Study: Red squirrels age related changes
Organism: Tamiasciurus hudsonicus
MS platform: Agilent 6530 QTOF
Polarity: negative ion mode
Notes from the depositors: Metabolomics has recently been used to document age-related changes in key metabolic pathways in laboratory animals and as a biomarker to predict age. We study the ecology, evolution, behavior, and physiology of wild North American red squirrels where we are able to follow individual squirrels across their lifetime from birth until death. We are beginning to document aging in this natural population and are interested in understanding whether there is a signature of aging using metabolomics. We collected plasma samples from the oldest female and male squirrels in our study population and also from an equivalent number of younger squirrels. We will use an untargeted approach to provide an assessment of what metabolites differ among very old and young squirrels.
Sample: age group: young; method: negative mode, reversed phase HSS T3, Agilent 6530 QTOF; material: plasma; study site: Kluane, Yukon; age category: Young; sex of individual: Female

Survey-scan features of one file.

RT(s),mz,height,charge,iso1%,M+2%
1293,376.201,4.0e4,2,48,-
1293,315.197,4.0e4,1,22,-
1294,753.408,4.6e4,1,44,12
1295,295.228,1.6e5,1,18,3
1295,331.205,1.4e4,1,19,33
1298,512.300,9.8e4,1,24,5
1299,502.272,1.3e4,1,27,30
1302,375.239,5.1e4,1,24,-
1302,562.315,1.5e4,1,32,-
1302,311.224,6.0e5,1,18,3
1302,333.205,4.6e4,1,22,-
1303,359.223,1.7e4,1,26,6
1305,401.232,1.6e4,1,25,12
1306,299.224,2.2e4,1,17,-
1306,538.316,1.8e4,1,31,9
1306,407.280,1.4e4,1,25,8
1307,295.228,4.2e4,1,21,-
1308,391.286,9.5e4,1,27,5
1308,427.262,1.6e4,1,26,35
1309,297.244,2.2e5,-,-,-
1309,378.243,1.3e5,1,20,4
1310,333.220,2.7e4,1,22,34
1310,365.231,2.3e4,1,21,-
1310,586.316,1.9e4,1,35,-
1310,199.171,3.0e5,1,12,1
1310,337.239,7.3e4,1,20,-
1310,130.944,4.3e4,1,11,5
1310,267.158,4.0e4,1,14,-
1310,297.153,3.2e4,1,23,-
1310,482.285,2.8e4,1,48,15
1310,100.934,2.8e4,1,13,-
1310,245.176,2.8e4,1,13,-
1310,112.986,2.0e4,1,3,-
1310,116.928,2.0e4,-,-,-
1310,421.330,1.8e4,1,26,-
1310,318.070,1.4e4,1,27,37
1310,399.348,1.4e4,1,30,-
1311,299.098,1.5e4,1,27,8
1312,562.317,1.4e5,1,29,7
1312,552.288,1.9e4,1,33,36
